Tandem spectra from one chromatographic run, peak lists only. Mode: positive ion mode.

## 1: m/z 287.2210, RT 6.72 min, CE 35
123.054/23 159.037/6 175.057/6 188.996/13 199.164/13 204.917/21 213.038/12 224.873/16 227.217/7 241.133/22 245.885/41 248.736/6 258.938/5 266.330/20 269.273/100

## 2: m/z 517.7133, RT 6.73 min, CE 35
317.016/33 327.125/57 393.972/15 424.120/36 461.815/6 472.990/13 499.268/100 500.742/22

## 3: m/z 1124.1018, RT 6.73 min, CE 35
504.918/6 656.992/69 992.469/25 1060.192/100

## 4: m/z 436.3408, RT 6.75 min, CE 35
391.012/100 394.992/6

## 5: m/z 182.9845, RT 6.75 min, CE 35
141.856/100

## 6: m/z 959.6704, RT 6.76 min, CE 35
336.002/58 904.601/56 927.863/100 940.045/34 941.595/22 950.787/99

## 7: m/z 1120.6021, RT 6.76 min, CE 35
790.029/75 989.731/100

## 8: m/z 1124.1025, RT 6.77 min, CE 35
334.278/100 444.130/76 780.492/28 878.327/75 892.353/85 896.128/12 991.208/16

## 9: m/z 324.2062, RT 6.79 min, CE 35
268.152/100

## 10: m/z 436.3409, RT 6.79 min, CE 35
390.999/100 394.826/5

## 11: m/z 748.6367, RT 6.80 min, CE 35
233.604/30 604.401/100

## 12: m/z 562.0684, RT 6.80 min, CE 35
473.548/100 484.618/58 526.048/36

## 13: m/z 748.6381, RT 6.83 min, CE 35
569.260/95 668.738/32 693.903/8 695.228/29 730.651/100

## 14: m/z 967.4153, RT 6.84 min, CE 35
408.335/35 464.237/28 930.788/52 960.635/100

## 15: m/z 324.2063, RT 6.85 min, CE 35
212.156/4 268.202/100

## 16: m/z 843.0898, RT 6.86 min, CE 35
233.549/100 737.473/21 786.679/67

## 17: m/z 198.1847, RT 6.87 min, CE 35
68.905/10 83.002/80 95.007/12 100.007/25 106.994/24 109.025/27 111.030/48 114.028/11 125.102/16 128.113/21 133.131/7 135.064/9 139.097/13 139.952/34 141.976/21 154.131/16 163.202/6 170.823/27 179.966/100

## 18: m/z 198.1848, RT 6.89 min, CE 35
67.028/11 80.917/20 83.006/21 93.028/10 94.941/6 97.010/31 107.136/9 111.136/10 114.092/10 128.115/13 137.118/9 138.910/14 156.894/100 179.815/13

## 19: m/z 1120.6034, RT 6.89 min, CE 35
722.417/9 878.099/12 890.227/38 990.345/100 1094.550/27

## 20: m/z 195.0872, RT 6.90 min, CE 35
138.007/100 153.904/11 176.977/16

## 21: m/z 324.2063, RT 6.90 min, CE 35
213.082/6 268.185/26 269.216/100

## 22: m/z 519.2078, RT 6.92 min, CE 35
281.098/100 298.992/6 311.322/18 377.290/11 389.009/16 391.086/14 463.144/4 476.892/4 477.906/27 483.295/31 501.266/6 502.874/59 510.299/87 512.246/24

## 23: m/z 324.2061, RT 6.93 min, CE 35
268.136/30 269.249/100 280.097/4

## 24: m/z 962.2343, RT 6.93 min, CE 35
366.917/10 400.803/28 533.185/21 558.027/41 836.846/51 865.829/22 918.013/100 920.097/64 934.067/71

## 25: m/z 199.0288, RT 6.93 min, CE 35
68.916/6 86.049/11 93.047/10 93.949/11 97.097/52 110.926/58 112.084/6 124.894/8 129.091/7 135.086/5 137.973/5 139.130/14 151.078/9 153.010/5 157.985/100 163.135/41 171.024/13 180.109/22 181.085/40

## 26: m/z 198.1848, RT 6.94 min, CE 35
68.942/27 81.974/10 82.950/50 84.010/5 84.899/5 86.086/16 94.877/48 96.943/67 106.881/61 108.900/12 109.843/7 110.930/69 114.121/38 121.098/45 125.093/36 127.996/34 134.880/10 139.106/36 154.056/10 156.114/6 156.968/100 163.174/40 170.140/6 171.008/6 174.843/9 180.101/74

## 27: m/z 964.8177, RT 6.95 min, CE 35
581.553/56 942.156/100

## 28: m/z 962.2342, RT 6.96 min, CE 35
803.577/100 915.706/23 950.095/25

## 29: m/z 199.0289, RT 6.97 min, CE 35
68.910/8 72.100/14 80.872/15 82.905/32 84.947/10 95.013/12 96.988/34 97.908/12 106.965/14 111.021/38 114.079/17 115.147/14 121.002/29 124.163/11 135.129/7 139.033/9 157.937/100 163.032/30 180.068/6 181.085/31

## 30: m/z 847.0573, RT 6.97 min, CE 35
635.044/48 772.381/15 815.992/13 816.628/100 819.336/65

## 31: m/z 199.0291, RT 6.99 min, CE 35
72.058/20 97.103/28 108.894/5 112.102/8 121.091/35 122.095/4 143.109/4 151.188/6 157.880/100 163.206/46 178.011/5 180.209/25 181.141/16

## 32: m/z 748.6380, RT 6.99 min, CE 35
224.791/23 268.772/15 418.661/100 631.020/35 736.121/21

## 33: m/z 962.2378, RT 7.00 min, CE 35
939.787/100 941.795/18

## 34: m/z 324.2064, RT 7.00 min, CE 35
268.183/21 269.247/100

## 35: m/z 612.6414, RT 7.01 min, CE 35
192.006/13 576.961/44 591.392/100 606.233/61

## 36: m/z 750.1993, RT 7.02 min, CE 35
352.790/76 469.472/11 614.314/28 654.895/26 662.068/64 701.675/11 703.790/100 728.832/78 730.093/10 739.558/23

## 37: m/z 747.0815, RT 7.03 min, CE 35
305.884/56 347.345/100 569.183/21 651.753/38 706.022/59 729.457/75

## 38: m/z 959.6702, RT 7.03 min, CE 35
790.812/46 914.636/36 941.313/61 957.639/100

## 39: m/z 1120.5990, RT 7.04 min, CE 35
491.923/100 858.417/55

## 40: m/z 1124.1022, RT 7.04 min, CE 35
471.544/100 531.027/100

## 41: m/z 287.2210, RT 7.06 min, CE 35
159.198/34 173.020/15 198.803/11 224.932/33 227.169/20 244.984/6 246.013/15 269.244/100

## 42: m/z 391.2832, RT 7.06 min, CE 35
149.005/100 166.812/42 168.155/26 262.069/11 278.969/5 279.961/42 355.233/5 375.369/10

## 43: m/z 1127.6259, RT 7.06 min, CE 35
335.657/59 783.756/20 877.747/90 1071.412/84 1092.088/100

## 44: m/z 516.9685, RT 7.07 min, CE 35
244.139/100

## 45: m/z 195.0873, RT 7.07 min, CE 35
133.015/6 138.060/100 154.022/24 165.809/7 177.176/13

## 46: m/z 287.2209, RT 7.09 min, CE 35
95.007/5 110.960/36 163.036/14 170.096/56 176.949/29 185.190/13 213.191/12 215.178/38 225.071/47 226.963/10 229.165/10 230.018/30 243.212/24 246.191/26 250.934/7 252.036/10 259.109/43 269.183/100 271.320/7

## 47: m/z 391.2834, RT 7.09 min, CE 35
149.991/16 166.934/100 261.773/98 279.007/19 279.965/58 331.060/10 350.806/7 353.775/19 360.445/83 365.024/20

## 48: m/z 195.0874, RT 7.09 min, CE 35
88.893/6 138.006/100 149.018/7 151.095/5 154.011/8 167.162/4 173.856/5 176.979/8

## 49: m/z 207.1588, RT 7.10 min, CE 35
89.001/8 132.977/43 144.906/24 151.045/100 160.943/5 179.080/4 189.015/15

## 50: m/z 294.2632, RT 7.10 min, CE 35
249.008/100 253.932/6 275.927/6

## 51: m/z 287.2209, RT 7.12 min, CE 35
111.054/5 156.073/16 174.913/44 177.153/8 199.017/51 227.289/10 242.887/7 269.317/100

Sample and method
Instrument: LTQ-FT (Thermo Fisher Scientific)
Sample: blank or medium control
Study: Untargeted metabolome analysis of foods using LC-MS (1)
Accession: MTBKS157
